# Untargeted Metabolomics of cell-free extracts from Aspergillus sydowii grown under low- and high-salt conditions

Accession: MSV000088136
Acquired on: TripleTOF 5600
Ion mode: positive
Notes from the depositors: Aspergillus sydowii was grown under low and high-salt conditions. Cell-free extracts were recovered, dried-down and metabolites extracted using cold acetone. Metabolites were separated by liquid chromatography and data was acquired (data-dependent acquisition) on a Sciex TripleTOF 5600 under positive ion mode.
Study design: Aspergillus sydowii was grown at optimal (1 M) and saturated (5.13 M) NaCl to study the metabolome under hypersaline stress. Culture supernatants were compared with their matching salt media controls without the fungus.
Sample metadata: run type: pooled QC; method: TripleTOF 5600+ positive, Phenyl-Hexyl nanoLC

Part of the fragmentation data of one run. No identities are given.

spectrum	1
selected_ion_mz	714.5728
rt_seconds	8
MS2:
80.9465:41
203.0430:35
306.7621:23
308.7479:22
364.7145:46
365.0928:100
366.7085:41
412.7156:26
414.7092:36
422.6583:67
422.7356:29
424.6568:33
424.7623:20
470.6698:24
472.6583:35
502.6996:32
522.6917:24
528.6216:25
530.6205:23
538.5687:37
538.6562:29
540.6224:22
540.6601:23
552.6079:24
560.6696:36
562.6725:27
574.5502:19
588.6048:21

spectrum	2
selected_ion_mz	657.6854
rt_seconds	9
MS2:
80.9479:56
82.9449:26
196.8647:21
203.0504:92
254.8283:15
256.8221:16
308.7559:24
310.7583:17
320.7876:20
364.7311:22
365.1066:100
366.1103:30
366.1266:18
366.7238:26
367.9352:15
380.7702:21
416.7379:15
422.6840:24
424.6668:24
426.6636:24
432.6902:20
531.6986:17
563.6025:23
563.7549:15
563.8152:33
634.6037:19

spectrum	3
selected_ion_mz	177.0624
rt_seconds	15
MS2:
61.0291:25
84.9582:20
89.0582:100
130.9973:25

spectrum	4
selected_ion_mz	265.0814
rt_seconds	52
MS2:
80.9483:3
84.9603:5
136.9329:3
144.9804:13
149.0323:12
158.9958:23
170.9948:3
173.0115:84
177.0029:7
177.0630:100
191.0234:5
205.0012:16
207.0745:11
219.0164:6
265.0794:75

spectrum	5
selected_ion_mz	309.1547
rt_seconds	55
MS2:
155.0805:100
165.0887:4
193.1575:3
221.0869:4
221.1534:14
291.0017:5

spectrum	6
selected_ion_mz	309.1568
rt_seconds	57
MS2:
155.0803:100
221.0864:4
221.1536:13
291.0088:4

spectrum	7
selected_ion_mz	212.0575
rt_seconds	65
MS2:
120.0800:2
125.0701:3
153.0644:3
166.0938:3
194.0439:2
195.0756:64
212.0587:100

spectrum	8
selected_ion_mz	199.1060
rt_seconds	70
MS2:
69.0730:9
70.0678:2
96.9742:1
111.0437:11
111.1168:26
121.0769:1
125.0690:8
125.0909:1
140.9624:4
145.0707:1
153.1022:15
157.9835:3
163.0820:2
163.0926:4
181.0988:16
199.1089:100

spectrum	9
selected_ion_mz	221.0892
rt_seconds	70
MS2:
57.0713:4
107.0449:2
111.0812:4
121.0615:3
133.1026:4
135.0774:2
135.1157:3
136.0741:3
137.0959:8
139.0374:2
147.1186:3
151.0731:3
153.0930:5
161.0962:5
165.0900:18
174.9674:2
174.9949:4
175.0077:2
175.0192:2
175.0971:4
175.1478:11
193.0973:6
193.1590:35
203.0859:11
203.1459:7
203.1782:7
206.1606:11
221.0876:100

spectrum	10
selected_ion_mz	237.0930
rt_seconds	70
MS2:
57.0709:48
82.9482:28
110.0737:26
121.0067:94
123.0014:72
125.0569:99
135.0868:28
135.1247:28
144.9823:24
145.0170:90
149.0360:35
149.0453:50
149.0903:32
163.0411:78
173.0119:65
178.9955:33
179.0729:51
181.1201:71
190.9821:53
191.0465:56
195.1000:65
195.9212:34
195.9315:100
209.1397:91
219.0616:24
219.0785:37
219.2031:72
221.0870:39

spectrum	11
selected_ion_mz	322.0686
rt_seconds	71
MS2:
142.9425:5
158.9731:46
160.9476:5
160.9871:21
175.9761:17
185.9646:5
188.0157:39
188.9862:100
189.9886:13
190.0260:10
192.0030:15
203.9725:6
205.9891:6
215.9691:11
217.9836:5
218.9908:8
219.0074:6
229.9874:9
230.0136:11
234.0152:97
234.0505:10
234.9013:5
234.9195:5
248.0247:18
275.9244:9
304.0362:6
305.1529:11
322.0648:6

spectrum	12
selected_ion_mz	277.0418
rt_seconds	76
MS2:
84.9641:5
130.0953:6
142.9514:21
143.0013:19
146.9741:11
146.9856:5
155.0880:5
158.9655:5
160.9518:19
173.0117:100
177.0918:5
179.0177:5
179.0341:5
188.9912:60
189.0098:13
191.0251:14
200.9989:7
203.0956:5
218.9132:4
218.9400:7
219.0186:6
219.0514:6
221.1185:10
231.0027:29
231.0203:11
235.1789:6
259.0923:6
277.0455:10

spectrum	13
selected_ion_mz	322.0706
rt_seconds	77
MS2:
143.9846:7
146.9758:4
158.9747:32
159.9498:4
160.9867:20
161.9491:4
161.9985:7
175.1145:5
175.9727:15
187.9697:7
188.0112:37
188.9833:66
189.0880:4
190.0008:4
190.0364:5
192.0077:14
205.9831:3
218.9925:5
222.9531:3
229.9902:4
233.9773:8
234.0178:100
275.9085:8
276.0244:4
305.1577:6

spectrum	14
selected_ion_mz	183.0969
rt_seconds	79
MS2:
80.9933:8
97.0280:6
97.9704:10
98.9856:29
105.0338:52
109.0246:9
118.9205:6
127.0150:58
127.0370:10
136.9313:100
137.0149:7
137.0276:5
137.0541:18
137.0771:12
137.9628:15
138.9703:5
140.9613:5
141.0517:6
141.9320:6
141.9582:44
154.9397:6
155.0474:76
155.0689:18
155.0809:10
165.0666:9
165.0936:10
165.1593:6
166.0573:15

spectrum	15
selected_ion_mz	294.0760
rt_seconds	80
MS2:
84.0817:5
131.9488:3
132.1055:9
158.9727:28
159.9446:6
159.9798:6
163.9792:4
172.9868:4
175.9772:6
188.0121:21
188.9839:7
197.9571:5
203.0008:3
205.9926:7
206.0228:15
212.1221:5
230.1377:14
234.0140:4
247.8792:7
248.0091:5
248.0319:8
248.1443:12
252.8823:8
258.1339:32
275.8712:4
275.9241:5
276.1436:100
277.1578:6

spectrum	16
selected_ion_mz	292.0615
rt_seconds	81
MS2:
116.9667:7
130.9825:6
131.9475:4
136.9321:9
145.9656:5
157.9966:4
158.9733:51
160.9884:22
161.9949:4
173.9562:6
175.9736:15
177.0624:9
186.0153:5
188.0166:40
188.9859:75
189.9960:14
190.0306:14
192.0213:10
203.0525:8
204.0053:30
206.9996:6
218.9868:5
234.0203:100
245.9041:10
246.1369:4
250.8757:11
274.1372:7
275.1426:7

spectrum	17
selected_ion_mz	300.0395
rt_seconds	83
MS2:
125.0717:7
153.0662:7
169.9142:6
183.9134:5
210.0074:6
211.0081:6
211.0193:8
211.9103:5
211.9284:7
211.9905:9
212.9817:3
227.0112:20
228.0165:5
242.0007:7
253.8583:4
253.9859:7
254.0021:4
254.0326:38
255.0061:100
256.0170:5
256.0738:6
259.0029:14
273.0221:8
282.0590:4
283.0556:9
284.0502:63
285.0276:6
300.0403:35

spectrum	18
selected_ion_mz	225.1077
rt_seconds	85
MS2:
118.9218:4
123.0025:19
136.9302:57
137.0519:5
151.0350:12
154.9398:3
169.0973:4
178.9973:13
179.0276:6
179.0655:16
183.0950:8
197.0774:6
197.0955:4
209.0292:100

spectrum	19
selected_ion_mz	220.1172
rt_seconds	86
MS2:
90.0557:4
132.1020:14
173.0133:4
173.9583:4
174.0150:6
174.1081:3
174.9678:3
184.0976:4
202.1060:9
204.1449:5
205.1580:100
220.1160:66

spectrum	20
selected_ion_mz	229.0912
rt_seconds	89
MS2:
113.0364:10
118.9181:6
136.9302:84
140.9546:8
141.0872:9
147.1170:5
153.0031:9
159.1149:7
159.9489:5
171.0734:16
181.0353:26
182.9709:46
183.0042:10
183.0484:100
183.0947:8
187.0012:6
187.9901:27
193.0253:9
193.0932:6
199.0432:11
200.9821:10
201.0607:23
201.0735:5
201.1785:5
211.0676:13
211.1276:10
211.1545:6
229.0899:68

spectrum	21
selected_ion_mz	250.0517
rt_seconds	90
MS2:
102.9474:7
116.9610:6
129.9732:5
130.9782:14
131.9510:5
145.9654:26
146.0025:8
146.9712:6
148.0198:5
152.0297:7
157.9637:10
158.0034:47
158.0339:10
158.9738:52
160.0174:13
161.9600:8
173.9923:14
175.9768:10
176.9905:7
186.0041:5
188.9833:21
190.0252:5
192.0112:10
204.0069:100
204.0408:11
231.8564:8
232.0117:5
232.1489:7

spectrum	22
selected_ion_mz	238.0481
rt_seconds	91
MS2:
102.9469:5
116.9633:10
117.9689:4
118.9780:5
131.9513:19
133.9643:8
136.0623:5
145.9630:17
146.0028:60
146.9730:69
147.9824:4
148.0193:13
150.0401:4
163.9831:4
164.9818:4
168.9501:4
176.9314:4
176.9852:25
178.0793:5
191.9183:4
192.0074:100
192.0446:10
192.1021:9
196.9736:5
210.1466:4
220.0213:5
220.0882:5
222.0830:4

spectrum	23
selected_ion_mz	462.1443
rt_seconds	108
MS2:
136.0591:5
147.0680:6
155.0807:4
271.8543:4
282.1110:4
306.9711:4
306.9935:4
307.8432:9
307.9821:10
332.8714:3
341.0196:100
364.0570:7
429.0870:58
429.1246:8
444.2391:7
445.1120:12
445.1352:7

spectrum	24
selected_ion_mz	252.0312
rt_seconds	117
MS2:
136.0620:100
139.0372:4
140.0427:5
158.9750:6
160.9884:5
188.0143:6
188.9833:16
190.0291:4
210.9464:4
234.0188:15
234.1360:6

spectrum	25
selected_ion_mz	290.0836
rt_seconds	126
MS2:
120.0675:8
143.1181:13
156.9781:13
169.9108:8
171.1164:16
173.0560:10
174.0143:9
185.9016:31
186.9911:24
187.1377:7
190.9922:8
197.8980:16
197.9369:26
201.9968:8
225.9513:11
226.1163:14
232.0215:25
243.9375:10
243.9808:40
244.0315:14
244.0974:8
245.0501:7
248.9772:11
254.0364:8
272.0001:11
272.0375:8
272.1768:8
290.0873:100

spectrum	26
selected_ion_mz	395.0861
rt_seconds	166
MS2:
142.9514:7
155.0812:47
197.0414:11
220.9196:15
227.0112:15
235.1112:8
239.0282:17
240.9183:9
241.0257:8
241.0471:7
261.0575:9
288.9645:11
290.9922:9
291.0035:59
297.0205:81
297.0384:17
303.0838:8
304.9853:19
306.9794:100
311.1587:11
311.1747:9
315.0353:16
348.9828:11
377.0082:7
377.0871:26
377.1538:22
377.1781:17
395.0865:66

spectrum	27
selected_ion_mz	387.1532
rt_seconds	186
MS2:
147.0620:15
149.0618:13
155.0797:27
177.0677:16
207.0300:15
221.0825:10
223.0834:15
231.1025:16
232.9874:10
233.0903:79
241.0388:16
253.0446:43
255.0048:20
257.2466:69
281.0521:28
283.0497:100
295.0527:12
297.0975:13
299.0376:25
299.2921:13
323.0253:12
341.0301:65
341.0489:34
341.0828:16
369.0620:13
369.1629:29
369.1899:13
387.1551:20

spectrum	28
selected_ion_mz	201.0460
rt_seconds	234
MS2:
84.9610:4
86.0972:3
129.0552:3
143.0008:18
155.0813:100
155.1124:4
155.9736:3
159.9742:4
173.1285:24
183.0517:6
183.1059:5

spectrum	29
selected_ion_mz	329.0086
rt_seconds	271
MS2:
98.9848:46
127.0819:11
155.0842:21
174.9928:46
176.9865:19
194.9705:12
199.1618:15
212.9234:12
224.9778:13
229.2115:23
237.0730:10
240.9221:17
240.9579:20
241.0760:10
241.2563:25
251.0050:13
252.9969:29
254.1432:20
264.9241:10
265.0624:16
271.2644:100
272.1621:10
283.0223:13
283.0611:50
293.1212:16
310.9803:10
311.1234:52
311.1512:11

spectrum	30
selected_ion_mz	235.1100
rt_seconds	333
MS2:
123.0427:10
133.1038:4
135.1180:4
142.9404:6
143.0016:20
144.9935:6
146.9756:8
146.9967:10
158.9726:8
159.9762:16
160.9522:20
161.1318:7
161.9556:5
161.9914:5
175.1470:17
176.9813:4
177.0005:6
177.1627:12
179.1060:16
188.9843:63
189.0141:16
189.9856:59
191.1775:15
193.9305:4
206.9567:4
217.1953:100
219.9953:4
235.1099:33

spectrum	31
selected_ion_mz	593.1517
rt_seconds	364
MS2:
73.0481:5
147.0669:3
221.0872:16
266.9978:32
281.0497:21
355.0681:100

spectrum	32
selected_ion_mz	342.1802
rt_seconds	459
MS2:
155.0811:11
171.1146:21
172.1215:8
175.1270:8
175.9730:10
183.9119:13
195.9088:25
209.9663:12
210.9336:20
225.9516:14
237.9228:23
239.9756:25
240.9893:11
249.8876:26
249.9924:12
253.9884:10
254.0051:9
255.1339:12
269.1464:10
278.1491:100
283.9919:13
284.0048:15
284.3028:8
301.0740:8
324.0121:9
329.1983:60
330.2034:9
342.1768:43

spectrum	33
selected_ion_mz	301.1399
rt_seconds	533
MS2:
97.1011:2
173.1268:1
175.1402:2
189.0024:2
203.0528:2
208.9980:3
209.0143:1
209.0577:3
211.0138:2
212.9883:2
213.0310:2
213.1192:3
213.1307:2
213.2150:4
213.2241:3
227.0683:4
237.0130:2
243.0944:1
243.2244:2
255.0370:2
255.0646:27
255.1258:2
265.1148:2
273.0811:4
283.0556:7
283.1142:3
285.0465:18
301.1402:100

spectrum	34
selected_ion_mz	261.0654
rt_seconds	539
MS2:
84.9599:15
98.9818:3
127.0183:5
157.0351:13
171.1139:3
173.0113:100
191.0249:5
197.0914:45
203.0492:4
215.0292:4
215.0757:6
243.0851:7

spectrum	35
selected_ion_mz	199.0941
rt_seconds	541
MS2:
69.0716:27
71.0488:5
111.0414:20
111.1169:100
129.0309:4
136.9323:9
140.9613:5
141.0422:5
153.1270:4
157.0609:5
157.9773:13
158.0343:5
171.0746:3
181.0520:4
181.1039:6
181.1207:3

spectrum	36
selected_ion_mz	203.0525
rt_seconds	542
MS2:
84.9614:4
86.9923:5
98.9759:11
115.1112:4
129.0022:20
129.0666:4
142.9995:7
144.9993:2
145.0136:4
156.9807:3
157.0334:78
157.0602:5
175.0422:4
183.0489:4
196.9498:4
203.0524:100

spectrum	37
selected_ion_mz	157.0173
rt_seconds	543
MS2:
83.0897:5
86.9926:4
98.9760:100
100.9992:5
111.0054:3
129.0020:5
129.0316:6
136.9300:5
139.0684:4
139.1116:11
157.0170:48

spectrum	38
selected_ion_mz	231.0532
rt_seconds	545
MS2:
72.0827:33
84.9583:21
126.9512:4
129.0540:3
132.1012:8
143.0013:30
143.1122:4
143.9521:4
171.0962:5
173.0107:100
183.0352:4
184.8775:4
184.9810:4
184.9958:5
185.0502:6
185.1609:4
188.9924:10
189.9864:9
191.0190:5
213.1592:4
231.0499:5

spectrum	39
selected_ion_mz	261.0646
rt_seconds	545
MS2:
84.9596:12
98.9893:5
132.1072:3
157.0257:4
169.1053:6
173.0115:100
174.0083:5
197.0954:27
203.0470:5
203.0638:6
215.0680:3
217.0514:3

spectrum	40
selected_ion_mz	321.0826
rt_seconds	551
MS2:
187.0191:5
201.0057:19
232.9893:8
233.0797:6
261.1141:10
274.9994:4
275.0818:100
275.1538:4
293.0883:3
303.1340:20
321.0849:73

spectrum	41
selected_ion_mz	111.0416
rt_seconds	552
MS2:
55.0595:2
69.0717:20
111.0451:100

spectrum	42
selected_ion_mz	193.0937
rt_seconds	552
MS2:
103.0333:2
133.0477:8
134.9671:6
146.9716:14
146.9913:10
175.0385:2
193.0961:100

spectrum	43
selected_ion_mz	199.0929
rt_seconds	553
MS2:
69.0721:27
71.0494:5
83.0874:3
111.0399:34
111.1167:100
140.9616:3
151.0368:4
153.0631:4
153.1289:4
157.0646:9
157.9804:6
158.0352:7

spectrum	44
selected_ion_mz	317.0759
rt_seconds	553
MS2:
147.0036:5
186.1255:5
187.9833:5
189.1174:5
189.1288:15
201.0003:6
223.0621:5
224.9839:21
225.0536:5
227.0579:10
229.0137:13
229.0630:6
229.1193:13
229.2227:11
241.0015:7
255.0624:7
257.2442:8
259.1159:100
271.0383:26
271.0829:12
271.2617:58
272.0330:16
273.1147:7
275.1550:4
281.0404:8
289.0536:7
299.0629:9
317.0741:11

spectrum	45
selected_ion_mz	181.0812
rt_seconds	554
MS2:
59.0504:14
98.9788:30
107.0288:31
121.0619:36
123.0854:20
135.0580:14
135.0802:7
135.1154:14
135.9704:21
139.9620:39
139.9808:21
140.0001:57
163.0882:100
163.1411:23

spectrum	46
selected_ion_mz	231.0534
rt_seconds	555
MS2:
72.0835:89
84.9570:13
89.0605:4
101.0586:6
113.9634:9
119.9455:9
128.9554:7
129.0556:10
138.9910:10
141.0011:21
143.0009:27
143.9560:31
156.9559:7
171.0981:19
171.1124:19
173.0131:100
184.9799:20
185.0030:30
185.0452:8
185.0922:4
188.9908:8
189.9895:28
190.0037:6
219.1829:8

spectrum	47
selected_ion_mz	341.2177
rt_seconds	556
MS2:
171.1110:100
178.9628:5
295.0731:5

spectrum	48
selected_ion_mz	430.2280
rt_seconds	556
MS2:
86.0950:8
155.0789:9
155.0885:4
171.1140:6
189.0855:100
203.1057:5
240.1694:11
242.1504:4
244.1233:9
256.1409:3
268.1721:13
276.1480:4
286.1322:5
325.1783:6
325.2018:5
336.1642:4
338.0607:23
341.0215:13
342.0187:25
356.0605:5
366.1206:3
387.4272:3
389.0381:7
394.1297:66
412.1378:21
412.1786:3
412.2105:7
430.2238:38

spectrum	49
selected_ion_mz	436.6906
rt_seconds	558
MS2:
86.0623:10
159.0746:11
160.0821:7
169.0919:3
187.0697:11
189.0866:100
190.0882:3
201.1237:4
244.1282:4
258.1099:5
266.0965:5
266.1191:11
298.1035:3
300.1715:4
309.1659:3
313.1366:4
315.1428:6
335.1394:3
337.1442:13
349.1566:9
352.1544:5
354.1503:6
370.1602:5
383.1693:5
394.1725:12
397.1613:5
406.1982:6
419.1525:18

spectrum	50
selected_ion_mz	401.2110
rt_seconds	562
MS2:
86.0990:9
129.1054:8
186.1168:3
189.0801:6
209.0554:5
213.1263:5
215.1413:15
217.1087:6
229.1516:4
230.8945:9
242.1473:4
250.8388:4
255.0644:100
273.0787:11
313.0633:9
331.0492:6
333.1768:4
337.2037:4
343.0515:11
354.9566:6
355.0709:25
355.1081:13
356.1803:14
356.2036:14
369.1870:6
383.1826:10
397.2372:7
401.2096:19

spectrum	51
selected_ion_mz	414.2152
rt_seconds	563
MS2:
129.0981:14
155.0799:28
159.0717:22
173.0817:14
173.0936:60
174.0960:28
187.0760:12
187.1229:14
230.1064:56
244.1312:100
265.9379:86
267.1148:11
270.0768:12
301.1393:12
312.1687:12
314.1561:12
322.0079:33
341.1766:26
348.1213:13
355.0505:26
355.1906:13
368.0500:13
394.1249:14
396.1032:21
396.1526:17
396.2043:73
396.2480:14
412.2130:21
